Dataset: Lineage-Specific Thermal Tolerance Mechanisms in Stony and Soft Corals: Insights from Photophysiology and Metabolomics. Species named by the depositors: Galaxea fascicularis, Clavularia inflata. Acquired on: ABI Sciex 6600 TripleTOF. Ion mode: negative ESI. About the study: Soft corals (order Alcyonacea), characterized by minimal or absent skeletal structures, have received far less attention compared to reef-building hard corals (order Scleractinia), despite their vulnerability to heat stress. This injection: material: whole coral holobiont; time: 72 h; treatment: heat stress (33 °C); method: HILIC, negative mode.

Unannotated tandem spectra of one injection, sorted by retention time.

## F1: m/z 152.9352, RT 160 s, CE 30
strong (>30%): 120.8917

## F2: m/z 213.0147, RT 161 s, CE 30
strong (>30%): 42.0001 59.0153
medium (5-30%): 96.9593

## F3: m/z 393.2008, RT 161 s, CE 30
strong (>30%): 116.0732 258.1102 276.1254 393.1986
medium (5-30%): 135.0460 163.0343 185.1693 229.1501 331.2020
weak (<5%): 59.0144

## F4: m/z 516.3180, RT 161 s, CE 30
strong (>30%): 466.3266
medium (5-30%): 195.9733
weak (<5%): 193.9773 246.9850

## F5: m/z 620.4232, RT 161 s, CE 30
strong (>30%): 201.1488 620.4271
medium (5-30%): 327.2331 436.2731 546.3390
weak (<5%): 218.0956 229.1979 418.2576 436.2979 466.3212

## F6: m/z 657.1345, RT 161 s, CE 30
strong (>30%): 657.1367
medium (5-30%): 519.1526 562.1503 577.1765
weak (<5%): 546.1678 547.1606 577.2367 577.2686 607.3788 621.1623

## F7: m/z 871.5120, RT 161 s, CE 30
strong (>30%): 871.5156
medium (5-30%): 657.4942 835.5304
weak (<5%): 657.5261 835.5620

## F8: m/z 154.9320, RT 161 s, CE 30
strong (>30%): 59.0145
medium (5-30%): 110.9427

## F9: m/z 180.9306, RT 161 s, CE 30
strong (>30%): 95.9374

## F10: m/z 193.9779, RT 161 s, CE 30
strong (>30%): 107.0364 134.0444
medium (5-30%): 70.9448

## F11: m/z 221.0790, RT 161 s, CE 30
strong (>30%): 59.0146 146.8644 154.9233
medium (5-30%): 144.8637 152.9281 161.0479 180.9241

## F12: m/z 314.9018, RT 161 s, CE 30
strong (>30%): 146.8644 258.9097 258.9251
medium (5-30%): 144.8645

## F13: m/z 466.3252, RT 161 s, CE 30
strong (>30%): 466.3268
medium (5-30%): 274.9432
weak (<5%): 78.9621 112.0426 179.0556

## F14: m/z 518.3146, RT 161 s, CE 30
strong (>30%): 466.3300 468.3369
medium (5-30%): 444.9453 482.9303
weak (<5%): 377.2425 466.3621

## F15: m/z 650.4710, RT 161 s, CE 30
strong (>30%): 650.4747
medium (5-30%): 201.1471 614.2352
weak (<5%): 356.9980 357.9864 375.0041 466.3681 614.2110 614.3727

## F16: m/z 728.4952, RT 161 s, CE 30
strong (>30%): 678.5114
medium (5-30%): 525.4529 676.4547 676.5021 678.4915 678.5469

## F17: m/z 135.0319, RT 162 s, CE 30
strong (>30%): 65.0155 92.0258
medium (5-30%): 66.0101 99.9271 133.0201
weak (<5%): 64.0087 68.0291 108.0381 133.0123

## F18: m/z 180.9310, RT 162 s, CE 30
strong (>30%): 59.0148 144.9532

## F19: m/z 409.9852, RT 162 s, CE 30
strong (>30%): 140.9736 142.9723

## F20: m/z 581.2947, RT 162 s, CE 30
strong (>30%): 581.2990
weak (<5%): 581.3808

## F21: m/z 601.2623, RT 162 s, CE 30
strong (>30%): 601.2621
weak (<5%): 549.3536

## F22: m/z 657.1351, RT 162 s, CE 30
strong (>30%): 657.1360
medium (5-30%): 562.1485 621.1752
weak (<5%): 545.1454 545.1669 546.1682 547.1603 577.1749 577.2568 655.0492

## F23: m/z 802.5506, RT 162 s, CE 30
strong (>30%): 752.5410 752.5685 784.5364 784.5617
medium (5-30%): 347.2538 365.2635 516.6680 657.1376 750.5291 750.5603

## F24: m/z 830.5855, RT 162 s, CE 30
strong (>30%): 812.5813 830.5927
medium (5-30%): 780.5922 784.5315
weak (<5%): 347.2648 365.2729 756.5659 778.5743 812.5326

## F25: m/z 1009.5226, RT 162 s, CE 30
strong (>30%): 1009.5362
weak (<5%): 397.1317 812.5886 955.5708 973.5397 973.5857 1006.2894

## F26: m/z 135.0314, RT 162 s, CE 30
strong (>30%): 65.0154 92.0259
medium (5-30%): 66.0103 99.9269 133.0206 135.0338
weak (<5%): 64.0075 106.0267

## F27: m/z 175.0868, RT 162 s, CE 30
strong (>30%): 159.0266 159.0344
medium (5-30%): 45.0006 100.9338

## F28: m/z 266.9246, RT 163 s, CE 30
strong (>30%): 130.8868 149.0319

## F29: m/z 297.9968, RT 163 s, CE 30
strong (>30%): 254.0073

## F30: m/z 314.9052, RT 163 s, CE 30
strong (>30%): 144.8694 146.8656 240.9092 258.9264
medium (5-30%): 260.9255

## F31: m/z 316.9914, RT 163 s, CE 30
strong (>30%): 146.8656 185.0373

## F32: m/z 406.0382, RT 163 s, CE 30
strong (>30%): 374.0138

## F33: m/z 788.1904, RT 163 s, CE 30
strong (>30%): 645.1151 676.1477 750.1814 750.2249 752.2000 752.2319
medium (5-30%): 533.1456 610.1688 788.1797 788.2020

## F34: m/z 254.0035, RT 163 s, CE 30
strong (>30%): 43.0008 65.9971 138.9867 181.9474 197.9570
medium (5-30%): 61.9900

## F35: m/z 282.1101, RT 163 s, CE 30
strong (>30%): 70.9464 99.0123

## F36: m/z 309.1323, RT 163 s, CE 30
strong (>30%): 203.1027 215.1125

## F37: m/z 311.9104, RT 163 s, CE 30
strong (>30%): 257.9216 257.9363

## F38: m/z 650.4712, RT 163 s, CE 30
strong (>30%): 614.2318
medium (5-30%): 356.9859 357.9881 650.4796

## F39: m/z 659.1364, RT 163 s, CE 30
strong (>30%): 659.1404
medium (5-30%): 623.1757
weak (<5%): 542.5264 547.1562 547.1770 564.1442 577.1617 579.1829 614.2225 614.2433

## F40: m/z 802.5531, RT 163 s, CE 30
strong (>30%): 784.5452 802.5604
medium (5-30%): 750.5423 752.5606
weak (<5%): 303.2366 347.2514 555.2823 659.1546 799.9961

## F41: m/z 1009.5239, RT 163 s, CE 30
strong (>30%): 1009.5312
weak (<5%): 697.3287 830.5873 1006.2557

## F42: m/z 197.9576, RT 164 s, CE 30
strong (>30%): 179.9494

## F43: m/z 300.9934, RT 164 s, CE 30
strong (>30%): 138.9884 142.9973
medium (5-30%): 43.0013

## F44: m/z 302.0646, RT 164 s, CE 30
strong (>30%): 134.0505

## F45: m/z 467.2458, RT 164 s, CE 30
strong (>30%): 197.9758 467.2510
medium (5-30%): 142.9730 144.9691 199.1087

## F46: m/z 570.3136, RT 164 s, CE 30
strong (>30%): 218.1046 257.2246 301.2102 520.3229
medium (5-30%): 140.9774 475.2816 496.3313 520.3628

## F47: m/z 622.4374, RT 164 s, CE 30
strong (>30%): 622.4434
medium (5-30%): 201.1485 329.2448 438.2925 548.3372 578.2141
weak (<5%): 193.9800 284.2451 328.2401 548.3815

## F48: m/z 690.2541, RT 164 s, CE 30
strong (>30%): 604.2652 604.2899
medium (5-30%): 128.8951 555.3045 654.1384 654.1651
weak (<5%): 631.1178

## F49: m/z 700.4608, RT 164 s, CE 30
strong (>30%): 650.4720
medium (5-30%): 201.1475

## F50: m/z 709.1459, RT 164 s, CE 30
strong (>30%): 146.8687 659.2556 673.1846
medium (5-30%): 130.8876 432.9503 621.2581 623.2737 671.1828 709.1476
weak (<5%): 635.1926

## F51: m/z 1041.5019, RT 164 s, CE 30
strong (>30%): 671.1921

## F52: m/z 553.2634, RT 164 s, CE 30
strong (>30%): 225.0008 299.0513 503.3826

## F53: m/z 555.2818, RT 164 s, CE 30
strong (>30%): 555.2859
weak (<5%): 225.0076

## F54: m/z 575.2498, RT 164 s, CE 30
strong (>30%): 555.2867 575.2504
weak (<5%): 539.2488

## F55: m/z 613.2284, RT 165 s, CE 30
strong (>30%): 356.9885 555.2849 613.2276
medium (5-30%): 577.2579
weak (<5%): 282.9541 374.9933 546.3449

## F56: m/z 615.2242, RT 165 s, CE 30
strong (>30%): 358.9865 555.2741 615.2238
medium (5-30%): 357.9944 377.0006 557.2818 577.2690
weak (<5%): 284.9469 565.3892 579.2562

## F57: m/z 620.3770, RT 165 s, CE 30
strong (>30%): 327.2326 546.3407
medium (5-30%): 173.1175 218.1035 283.2408
weak (<5%): 201.1532 283.2122 501.2933 546.3854

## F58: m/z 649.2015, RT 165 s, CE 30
strong (>30%): 613.2310
medium (5-30%): 356.9898

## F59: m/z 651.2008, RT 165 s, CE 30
strong (>30%): 613.2278 615.2277
medium (5-30%): 356.9913 358.9821

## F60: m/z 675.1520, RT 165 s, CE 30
strong (>30%): 637.1627 639.1530 675.1513
medium (5-30%): 358.9837 593.1577 593.2389 615.2322 615.2736 637.1391 637.2079

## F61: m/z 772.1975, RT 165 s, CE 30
strong (>30%): 643.1581 660.1646 736.2298
medium (5-30%): 624.1793 628.1403 772.1867
weak (<5%): 531.1544 659.1590 660.2124

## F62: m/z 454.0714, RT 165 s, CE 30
strong (>30%): 197.0634 237.9684 282.9918
medium (5-30%): 84.0107 100.0040 143.1223 155.1214 221.9680 322.9817 322.9926

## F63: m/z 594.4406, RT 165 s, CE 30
strong (>30%): 301.2141 520.3356

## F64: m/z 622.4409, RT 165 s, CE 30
strong (>30%): 201.1461 622.4442
medium (5-30%): 328.2202 548.3502
weak (<5%): 173.1220 218.1024 220.1106 329.2329 329.2456 438.2976

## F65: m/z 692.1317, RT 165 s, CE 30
strong (>30%): 604.2891 606.2732 692.1336
medium (5-30%): 128.8917 130.8886 580.1508 604.3114 612.1687 624.1146 655.8207

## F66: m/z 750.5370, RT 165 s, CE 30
strong (>30%): 750.5383
medium (5-30%): 303.2343 571.4464

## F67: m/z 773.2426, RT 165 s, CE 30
strong (>30%): 644.1644 661.1647 737.2228
medium (5-30%): 624.1649 629.1520 643.1699 660.1625 687.3618
weak (<5%): 611.1761 705.1527

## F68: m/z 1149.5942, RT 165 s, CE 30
strong (>30%): 661.1681

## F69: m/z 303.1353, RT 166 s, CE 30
strong (>30%): 240.0018 240.8014 242.7433 242.8866 243.0736 243.8103 244.9072
medium (5-30%): 46.9992 130.0821 241.0791

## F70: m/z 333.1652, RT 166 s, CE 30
strong (>30%): 258.9210 260.9154

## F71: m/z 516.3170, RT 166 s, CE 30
strong (>30%): 466.3266
weak (<5%): 466.3679

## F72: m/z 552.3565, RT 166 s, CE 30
strong (>30%): 283.2625 502.3559
medium (5-30%): 87.9715 218.1014 283.2405 283.2750 466.3357 502.3742

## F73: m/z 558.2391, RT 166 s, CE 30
strong (>30%): 508.3403 522.2588
medium (5-30%): 197.9564 283.2611 283.2742 379.1742 508.2643 520.2300
weak (<5%): 307.9948

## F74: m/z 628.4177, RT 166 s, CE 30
strong (>30%): 218.1014 365.3125 409.3139 546.3386 578.3641 628.4246
medium (5-30%): 200.0456 218.0958 236.1218 409.3023

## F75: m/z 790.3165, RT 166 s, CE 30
strong (>30%): 146.8648 738.3142 740.3276 752.1960 752.2356
medium (5-30%): 752.1710 754.2122

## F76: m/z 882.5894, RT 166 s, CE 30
strong (>30%): 832.6029 882.5977
medium (5-30%): 814.5740 844.4819
weak (<5%): 832.5690

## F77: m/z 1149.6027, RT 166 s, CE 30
strong (>30%): 832.6003

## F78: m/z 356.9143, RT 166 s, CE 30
strong (>30%): 302.9228 302.9344
medium (5-30%): 87.9728 89.9692 144.9682 197.9737 240.9146 258.9164

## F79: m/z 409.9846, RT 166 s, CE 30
strong (>30%): 140.9778 142.9715 144.9690
medium (5-30%): 72.9467 123.9509 193.9789

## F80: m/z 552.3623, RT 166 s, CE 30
strong (>30%): 283.2614 502.3730
medium (5-30%): 72.9395 355.9761

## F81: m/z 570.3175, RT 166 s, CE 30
strong (>30%): 301.2166 520.3291
medium (5-30%): 236.1120 257.2324 520.2957 520.3803
weak (<5%): 140.9753 193.9838 218.1165

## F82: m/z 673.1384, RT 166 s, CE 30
strong (>30%): 637.1516 673.1362
weak (<5%): 535.1450 563.1498 593.1773

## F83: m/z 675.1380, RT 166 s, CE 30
strong (>30%): 637.1530 675.1310
medium (5-30%): 561.1271 639.1496 639.1758
weak (<5%): 535.1677 536.1891 579.1540 595.1525 637.1923

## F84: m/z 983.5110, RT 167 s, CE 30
strong (>30%): 983.5107
medium (5-30%): 628.4191
weak (<5%): 409.3044 947.5230 980.3762

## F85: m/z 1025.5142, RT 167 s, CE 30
strong (>30%): 983.5358 989.5500 1022.2570

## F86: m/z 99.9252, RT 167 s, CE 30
strong (>30%): 99.9233

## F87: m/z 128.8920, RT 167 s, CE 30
strong (>30%): 128.8910
medium (5-30%): 41.0036

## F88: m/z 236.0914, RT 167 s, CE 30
strong (>30%): 88.0393

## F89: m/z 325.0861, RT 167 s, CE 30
strong (>30%): 173.0710 183.0540
medium (5-30%): 59.0147

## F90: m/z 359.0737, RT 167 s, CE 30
strong (>30%): 59.0135 144.9707 201.0191 286.9164
medium (5-30%): 70.9482 146.8599

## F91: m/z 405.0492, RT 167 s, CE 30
strong (>30%): 140.0317 173.0706 201.0644 325.0905
medium (5-30%): 59.0150 129.0558 147.0555

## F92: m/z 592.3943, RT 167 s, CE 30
strong (>30%): 173.1165
medium (5-30%): 436.2807

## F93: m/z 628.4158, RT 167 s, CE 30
strong (>30%): 365.3133 409.3066 628.4147
medium (5-30%): 73.0246 200.0553 218.0984 236.1099 578.3994

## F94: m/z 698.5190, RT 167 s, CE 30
strong (>30%): 698.5243
medium (5-30%): 698.5619
weak (<5%): 698.4202

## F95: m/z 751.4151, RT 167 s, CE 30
strong (>30%): 715.4425 751.4169

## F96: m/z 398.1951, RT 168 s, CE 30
strong (>30%): 212.1012 278.1059 398.1972
medium (5-30%): 43.0198 57.0334 59.0147 126.0572 149.0961 189.1226

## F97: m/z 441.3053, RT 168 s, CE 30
strong (>30%): 194.1148 441.3077

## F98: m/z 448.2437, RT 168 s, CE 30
strong (>30%): 180.0688 362.2385 448.2383

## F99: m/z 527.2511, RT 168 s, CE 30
strong (>30%): 527.2523
weak (<5%): 225.0080

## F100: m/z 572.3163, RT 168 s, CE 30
strong (>30%): 301.2135 520.3318 522.3224 522.3914 527.2426
medium (5-30%): 142.9729 218.1154 303.2286

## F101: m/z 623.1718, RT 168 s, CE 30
strong (>30%): 585.1899 587.2020
medium (5-30%): 462.9808 587.1530
weak (<5%): 87.9702 467.3269 549.3279

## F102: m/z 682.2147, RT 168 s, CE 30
strong (>30%): 411.3147 546.1732 578.2046 590.1532 630.4203
medium (5-30%): 409.3131 410.3116 518.1705 622.2087 629.4280

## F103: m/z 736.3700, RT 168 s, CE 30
strong (>30%): 92.9243 641.3361 662.4513

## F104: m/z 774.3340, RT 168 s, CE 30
strong (>30%): 662.1492 686.3658 688.3516 688.3753 756.5150
medium (5-30%): 130.8876 645.1603 722.3452 724.3184 724.3521

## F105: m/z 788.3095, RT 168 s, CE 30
strong (>30%): 738.3141 750.1894 750.2177 752.2055
medium (5-30%): 144.8706 676.1149 676.1389 752.1707 752.3007 774.5139

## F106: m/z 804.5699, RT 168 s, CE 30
strong (>30%): 804.5708
medium (5-30%): 752.5179 752.5787 754.5541 754.5934 786.5436 786.5759
weak (<5%): 128.9004 752.5547

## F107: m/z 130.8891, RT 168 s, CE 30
strong (>30%): 130.8895

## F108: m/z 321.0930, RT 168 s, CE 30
strong (>30%): 43.0013 46.9968 302.9410
medium (5-30%): 98.0597

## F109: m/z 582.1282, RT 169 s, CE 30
strong (>30%): 124.0382 129.0117 158.0265 173.0023 408.1229 464.2964 464.3166 495.1586 508.3432
medium (5-30%): 57.9757

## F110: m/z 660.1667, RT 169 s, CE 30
strong (>30%): 660.1685
medium (5-30%): 548.1648 578.1865 580.1957 590.1647 592.1664 622.1887 624.1970 658.1710
weak (<5%): 658.5134

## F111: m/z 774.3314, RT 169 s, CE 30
strong (>30%): 686.3655 688.3434 688.3691 756.5322
medium (5-30%): 130.8880 645.1639 660.1562 662.1660 679.2649 724.3531

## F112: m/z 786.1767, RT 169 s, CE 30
strong (>30%): 674.1422 750.2017
medium (5-30%): 481.9832

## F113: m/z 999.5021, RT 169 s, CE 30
strong (>30%): 999.5073
weak (<5%): 464.3164

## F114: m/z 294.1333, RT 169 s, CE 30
strong (>30%): 142.0864

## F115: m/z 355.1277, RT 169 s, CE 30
strong (>30%): 59.0141 87.9709 140.9807
medium (5-30%): 42.0005

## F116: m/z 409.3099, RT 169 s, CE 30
strong (>30%): 70.9465 140.9691 142.9715 193.9722 248.9791
medium (5-30%): 43.0013 87.9709 144.9666

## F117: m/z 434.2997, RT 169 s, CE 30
strong (>30%): 140.9744 255.2327 318.8862 318.9200 362.9029
medium (5-30%): 59.0163

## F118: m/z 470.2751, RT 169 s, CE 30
strong (>30%): 255.2290
medium (5-30%): 59.0147 134.0777
